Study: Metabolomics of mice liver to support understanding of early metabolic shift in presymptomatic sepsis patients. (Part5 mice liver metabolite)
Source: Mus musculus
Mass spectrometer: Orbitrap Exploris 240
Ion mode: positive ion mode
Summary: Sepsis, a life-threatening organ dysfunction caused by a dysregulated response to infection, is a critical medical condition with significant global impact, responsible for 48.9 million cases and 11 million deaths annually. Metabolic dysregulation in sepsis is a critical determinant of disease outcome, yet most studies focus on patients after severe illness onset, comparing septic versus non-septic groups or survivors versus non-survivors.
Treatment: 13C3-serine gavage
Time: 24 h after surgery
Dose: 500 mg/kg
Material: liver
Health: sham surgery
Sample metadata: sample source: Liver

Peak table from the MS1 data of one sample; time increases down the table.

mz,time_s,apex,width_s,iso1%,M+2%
681.996,528,1.8e5,12,-,-
123.092,528,1.7e5,24,-,-
133.086,528,1.6e5,58,-,-
213.149,529,1.0e6,3,-,-
316.321,529,5.6e5,4,-,-
267.172,529,4.9e5,4,-,-
474.354,529,3.1e5,4,-,-
271.238,529,2.7e5,3,-,-
136.022,529,1.8e5,11,-,-
349.259,530,6.0e5,4,-,-
175.090,530,1.7e5,26,-,-
257.211,530,1.2e6,4,-,-
366.285,530,8.2e5,3,-,-
387.214,530,6.6e5,3,-,-
335.125,531,1.4e6,3,22,-
310.310,531,1.2e6,13,29,-
248.258,531,4.3e5,3,-,-
239.070,531,3.1e5,3,-,-
310.201,531,2.9e5,3,-,-
344.186,532,2.8e5,3,-,-
351.099,532,2.8e5,3,-,-
163.039,532,1.7e6,5,10,-
266.209,532,1.2e6,3,12,-
265.216,532,5.4e5,3,-,-
195.102,532,4.9e5,4,-,-
223.096,532,3.3e5,3,-,-
332.293,532,3.0e5,7,-,-
177.091,532,2.3e5,3,-,-
87.084,532,2.2e5,14,-,-
269.247,533,4.8e5,5,-,-
309.119,534,2.3e5,3,-,-
445.276,534,1.7e5,5,-,-
383.204,535,7.3e5,3,-,-
203.128,535,3.9e5,5,-,-
217.143,535,3.2e5,9,-,-
143.070,535,2.6e5,4,-,-
378.249,535,2.4e5,3,-,-
223.064,536,9.4e5,3,-,-
129.055,536,6.7e5,3,-,-
167.055,536,6.6e5,3,-,-
371.101,536,6.2e5,3,-,-
298.082,536,4.6e5,3,-,-
281.173,536,3.7e5,3,-,-
299.062,536,3.0e5,3,-,-
299.079,536,2.6e5,3,-,-
149.045,536,2.0e5,3,-,-
102.091,536,1.6e5,17,-,-
222.183,536,1.3e6,3,11,-
181.071,536,2.2e5,3,-,-
553.408,537,2.1e5,23,-,-
330.210,538,2.1e5,6,-,-
150.027,538,1.4e6,4,-,-
181.049,538,5.0e5,4,-,-
317.115,538,4.9e5,3,-,-
359.291,538,2.4e5,4,-,-
233.211,539,5.3e5,3,-,-
381.297,539,3.0e5,13,-,-
332.331,539,3.0e5,3,-,-
698.264,539,2.6e5,24,-,-
101.060,539,1.9e5,25,-,-
207.174,539,1.7e5,13,-,-
250.178,539,1.6e5,11,-,-
111.044,540,1.9e5,4,-,-
194.116,540,1.6e5,14,-,-
129.055,540,4.0e5,5,-,-
277.237,540,3.0e5,3,-,-
475.449,540,2.8e5,14,-,-
683.294,540,1.6e5,13,-,-
399.235,541,5.9e5,5,-,-
359.243,541,3.0e5,4,-,-
685.436,541,1.6e5,12,-,-
659.482,542,2.1e5,18,-,-
271.227,542,1.3e6,5,19,-
285.242,542,8.2e5,4,-,-
293.209,542,2.1e5,4,-,-
222.112,542,1.6e5,22,-,-
275.222,543,6.8e5,5,-,-
292.285,543,6.2e5,3,-,-
355.215,543,3.6e5,3,-,-
253.216,543,1.7e5,13,-,-
233.190,544,1.2e6,3,16,-
275.258,544,7.1e5,3,-,-
183.174,544,2.3e5,5,-,-
406.297,544,2.9e5,5,-,-
396.240,544,1.6e5,4,-,-
397.237,545,6.6e5,6,-,-
719.491,545,6.3e5,3,45,-
392.281,545,5.2e5,6,-,-
357.244,545,4.0e5,5,-,-
375.254,545,3.5e5,4,-,-
415.248,545,3.0e5,5,-,-
835.506,545,2.6e5,5,-,-
835.330,545,1.7e5,9,-,-
131.070,545,1.6e5,6,-,-
411.252,546,2.2e5,3,-,-
659.983,546,1.7e5,12,-,-
116.107,546,1.6e5,24,-,-
321.167,546,6.4e5,3,-,-
200.201,547,1.2e6,4,-,-
297.082,547,3.5e5,4,-,-
830.217,547,2.8e5,5,-,-
592.128,547,2.7e5,3,-,-
787.035,547,2.7e5,11,-,-
226.951,547,1.9e5,20,-,-
945.240,547,1.6e5,8,-,-
791.033,548,2.2e5,9,-,-
416.367,548,1.4e6,4,29,-
363.320,548,3.3e5,3,-,-
421.323,548,3.1e5,3,-,-
788.369,548,2.9e5,16,-,-
675.605,548,2.9e5,15,-,-
789.317,548,2.7e5,7,-,-
709.584,549,2.9e5,18,-,-
709.485,549,3.9e5,16,-,-
833.980,549,2.9e5,2,-,-
791.199,549,2.6e5,6,-,-
710.284,549,2.5e5,6,-,-
834.274,550,8.0e5,12,-,-
423.241,550,7.0e5,3,-,-
467.205,550,3.6e5,3,-,-
445.223,550,2.7e5,3,-,-
837.445,550,2.5e5,4,-,-
421.223,551,1.2e6,4,20,-
787.816,551,9.4e5,9,-,-
416.268,551,9.1e5,4,-,-
459.179,551,8.6e5,4,-,-
319.284,551,8.5e5,4,-,-
247.227,551,7.4e5,6,-,-
255.232,551,3.9e5,11,-,-
710.384,551,3.6e5,12,-,-
945.644,551,3.0e5,7,-,-
711.780,551,2.7e5,5,-,-
945.576,551,2.4e5,8,-,-
742.984,551,2.1e5,7,-,-
746.615,552,9.5e5,13,-,-
787.871,552,8.6e5,7,92,-
709.435,552,7.4e5,3,-,-
789.093,552,4.2e5,7,-,-
326.378,552,3.7e5,4,-,-
484.385,552,3.2e5,4,-,-
387.274,552,2.4e5,5,-,-
528.411,552,2.2e5,5,-,-
742.878,552,2.0e5,9,-,-
886.601,552,1.9e5,5,-,-
194.116,552,1.7e5,9,-,-
572.437,552,1.7e5,4,-,-
291.253,552,1.2e6,9,18,-
746.562,552,1.1e6,11,-,-
746.510,552,1.1e6,13,-,-
308.280,552,6.0e5,7,-,-
352.306,552,5.7e5,7,-,-
834.098,552,5.1e5,10,-,-
335.279,552,4.9e5,7,-,-
709.084,552,4.4e5,9,-,-
675.558,552,3.7e5,6,-,-
440.358,552,2.9e5,6,-,-
789.369,552,2.8e5,10,-,-
422.312,552,1.9e5,3,-,-
685.436,552,1.7e5,8,-,-
709.235,553,7.3e5,7,-,-
788.260,553,4.4e5,7,73,-
396.332,553,3.6e5,9,-,-
749.242,553,3.5e5,5,-,-
475.449,553,2.8e5,8,-,-
887.846,553,2.2e5,4,-,-
273.185,553,1.3e6,4,-,-
788.149,553,9.0e5,13,-,-
834.156,553,8.4e5,9,-,-
886.543,553,3.7e5,14,-,-
945.375,553,3.5e5,15,-,-
786.981,553,3.3e5,7,-,-
784.037,553,2.7e5,9,-,-
837.564,553,2.6e5,11,-,-
749.451,553,2.4e5,8,-,-
790.978,553,1.7e5,5,-,-
834.450,554,8.5e5,7,32,-
746.773,554,7.9e5,9,-,-
709.134,554,7.7e5,9,-,-
709.335,554,7.5e5,8,56,-
886.291,554,5.7e5,9,-,-
945.308,554,3.7e5,15,-,-
675.461,554,3.5e5,6,-,-
637.468,554,2.9e5,15,-,-
837.331,554,1.9e5,6,-,-
394.280,555,1.2e6,5,26,-
788.038,555,1.1e6,11,-,-
787.927,555,1.0e6,9,-,-
709.385,555,9.4e5,13,-,-
746.404,555,9.4e5,7,-,-
834.215,555,8.7e5,10,-,-
709.184,555,8.2e5,7,-,-
709.285,555,8.2e5,17,-,-
787.759,555,5.4e5,8,215,-
834.039,555,5.2e5,4,-,-
834.569,555,4.1e5,10,-,-
945.442,555,3.0e5,9,-,-
790.923,555,2.7e5,4,-,-
292.248,555,1.4e6,3,-,-
746.457,555,1.3e6,5,-,-
746.667,555,1.2e6,11,30,-
886.478,555,6.9e5,5,-,-
886.416,555,6.9e5,9,-,-
834.509,555,6.0e5,14,-,-
318.244,555,5.2e5,3,-,-
886.353,555,4.5e5,10,-,-
109.101,555,4.5e5,5,-,-
886.165,555,4.3e5,7,-,-
837.621,555,4.0e5,5,-,-
887.726,555,3.8e5,7,-,-
787.703,555,3.8e5,13,-,-
323.200,555,3.6e5,4,-,-
301.218,555,3.3e5,5,-,-
201.185,555,3.3e5,3,-,-
415.210,555,3.2e5,6,-,-
788.481,555,3.1e5,7,76,87
372.347,555,3.0e5,3,-,-
306.264,555,2.8e5,3,-,-
705.730,555,2.3e5,5,-,-
711.435,555,2.2e5,7,-,-
123.117,555,1.7e5,28,-,-
465.249,556,1.3e6,4,-,-
163.977,556,1.2e6,3,-,-
787.982,556,1.2e6,12,-,-
363.310,556,1.0e6,3,-,-
487.231,556,1.0e6,4,-,-
485.811,556,7.2e5,7,-,-
886.230,556,5.5e5,5,-,-
95.085,556,5.4e5,5,-,-
503.821,556,5.2e5,5,-,-
789.205,556,5.0e5,9,-,-
835.567,556,4.6e5,11,-,-
385.293,556,4.4e5,4,-,-
712.084,556,4.4e5,5,-,-
945.177,556,4.1e5,7,99,-
789.148,556,4.0e5,7,-,-
503.206,556,3.5e5,3,-,-
783.981,556,3.4e5,8,-,-
788.430,556,3.0e5,14,-,-
675.415,556,2.7e5,7,-,-
785.311,556,2.5e5,5,-,-
749.398,556,2.2e5,9,-,-
81.070,556,1.9e5,9,-,-
748.874,556,1.8e5,7,-,-
746.721,557,9.1e5,9,59,32
834.333,557,8.7e5,10,-,-
834.392,557,8.1e5,12,-,-
746.826,557,5.7e5,12,-,-
742.928,557,4.6e5,13,-,-
746.877,557,4.6e5,14,-,-
747.615,557,3.7e5,13,-,-
742.823,557,2.8e5,5,-,-
835.685,557,2.2e5,4,-,-
749.504,557,1.7e5,5,-,-
268.227,557,1.0e6,4,-,-
191.179,557,8.4e5,4,-,-
746.351,557,6.4e5,11,-,-
233.190,557,3.8e5,3,-,-
791.090,557,2.2e5,10,-,-
373.306,559,6.4e5,3,-,-
792.255,559,2.3e5,5,-,-
214.217,560,1.6e5,4,-,-
429.319,561,6.0e5,4,-,-
531.258,561,5.2e5,4,-,-
645.466,561,1.6e5,5,-,-
387.274,562,5.3e5,9,25,-
542.324,562,2.8e5,3,-,-
247.227,563,4.0e5,7,-,-
719.947,563,2.6e5,8,-,-
623.453,563,2.1e5,12,-,-
253.216,563,1.8e5,4,-,-
397.271,564,1.3e6,11,24,-
739.606,564,3.4e5,9,71,-
473.345,565,2.8e5,3,-,-
615.455,565,2.7e5,18,63,-
405.285,565,7.9e5,5,22,24
271.190,565,4.5e5,4,-,-
719.445,565,3.4e5,5,55,-
344.226,565,3.4e5,9,-,-
402.338,565,2.4e5,11,-,-
741.458,565,2.1e5,8,-,-
288.217,565,2.0e5,3,-,-
293.172,565,1.9e5,3,-,-
267.268,566,2.5e5,13,-,-
390.358,567,4.6e5,11,-,-
697.432,567,3.7e5,9,108,-
393.310,567,2.0e5,3,-,-
371.327,567,1.2e6,4,24,-
518.324,567,2.8e5,3,-,-
364.227,567,2.2e5,3,-,-
675.419,568,5.7e5,9,94,-
592.373,569,1.3e6,4,34,-
653.406,569,8.9e5,5,77,-
601.440,569,1.9e5,10,-,-
631.393,569,1.1e6,7,88,-
609.379,570,1.5e6,7,73,-
587.366,571,1.6e6,9,75,-
280.225,571,2.7e5,6,-,-
660.489,571,2.0e5,3,-,-
556.442,572,1.6e6,4,29,-
636.399,572,1.2e6,4,29,-
258.243,572,9.4e5,5,19,-
616.462,572,2.3e5,6,-,-
107.070,573,1.0e6,5,-,-
425.215,573,8.9e5,4,27,-
329.159,573,8.6e5,4,-,-
269.209,573,2.9e5,5,-,-
361.222,573,2.7e5,3,-,-
572.437,573,2.6e5,4,-,-
264.253,573,2.3e5,4,-,-
528.411,573,2.8e5,4,-,-
408.253,573,1.6e5,8,-,-
440.358,574,4.8e5,4,-,-
484.384,574,3.6e5,4,-,-
291.253,574,1.2e6,4,16,-
680.425,574,8.4e5,4,33,-
600.468,574,6.9e5,4,37,-
308.280,574,5.0e5,4,-,-
335.279,574,4.8e5,4,-,-
396.332,574,4.6e5,4,-,-
352.306,574,3.9e5,4,-,-
494.324,574,2.7e5,4,-,-
279.232,574,1.6e5,7,-,-
284.331,575,6.2e5,6,23,-
936.568,575,4.5e5,9,57,-
477.301,576,1.6e6,9,57,-
330.337,576,6.5e5,5,22,-
433.274,576,3.6e5,9,27,-
115.039,576,1.6e5,10,-,-
285.206,576,1.5e6,3,18,-
892.541,576,7.5e5,9,59,20
724.452,576,4.9e5,4,41,-
341.172,576,2.5e5,3,-,-
644.494,576,2.5e5,4,-,-
455.288,577,1.1e6,9,53,-
579.426,577,2.0e5,9,55,-
320.243,577,1.8e5,5,-,-
298.274,577,1.7e5,5,-,-
848.515,578,1.1e6,9,62,14
433.776,578,2.4e5,9,-,-
241.216,578,1.9e5,9,-,-
593.442,578,2.5e5,19,-,-
452.280,578,1.9e5,9,-,-
768.477,578,1.8e5,4,-,-
804.489,579,1.3e6,9,49,19
422.311,579,1.2e6,5,21,-
375.290,579,4.1e5,4,53,-
387.274,579,2.0e5,5,-,-
760.463,580,1.5e6,9,48,13
405.285,580,9.2e5,5,25,-
139.112,580,1.6e5,6,-,-
217.143,580,1.6e6,4,13,-
203.128,580,1.5e6,5,11,-
716.437,580,1.3e6,10,38,10
185.117,580,9.3e5,5,-,-
231.159,580,8.1e5,5,-,-
397.304,580,4.1e5,4,50,-
325.178,580,2.4e5,7,-,-
199.133,580,1.9e5,5,-,-
332.279,580,1.6e5,5,-,-
227.164,581,2.2e5,6,-,-
672.411,582,9.4e5,9,48,-
593.944,582,1.7e5,20,-,-
163.977,583,1.4e6,3,-,-
485.811,583,1.0e6,3,-,-
628.384,583,8.5e5,9,39,-
503.822,583,5.0e5,3,-,-
294.920,583,4.2e5,3,-,-
318.264,584,6.3e5,7,-,-
584.358,584,5.6e5,10,37,-
372.347,584,4.5e5,3,-,-
394.330,584,2.9e5,3,-,-
496.306,584,2.5e5,10,-,-
177.112,584,2.2e5,3,-,-
540.332,584,4.0e5,10,36,-
449.318,584,1.9e5,3,-,-
444.362,585,4.0e5,4,33,-
343.296,586,2.1e5,10,-,-
267.194,588,1.8e5,6,-,-
227.201,588,2.8e5,5,-,-
406.120,588,2.3e5,4,-,-
209.190,589,1.6e5,10,-,-
383.141,592,2.5e5,4,-,-
214.217,592,2.1e5,4,-,-
343.332,594,6.8e5,5,20,-
571.429,594,2.5e5,18,60,-
289.237,595,1.9e5,5,-,-
285.242,596,2.9e5,9,-,-
329.211,597,1.7e5,3,-,-
243.195,597,1.6e5,7,-,-
590.322,598,2.8e5,4,-,-
463.131,599,1.1e6,4,38,20
371.101,599,3.2e5,4,-,-
297.082,599,2.9e5,3,-,-
480.157,599,2.9e5,3,36,-
445.120,599,2.7e5,4,-,-
223.064,599,1.7e5,4,-,-
566.322,601,3.9e5,5,35,-
358.241,601,1.6e5,6,-,-
542.322,602,9.2e5,4,28,-
367.251,602,1.8e5,3,-,-
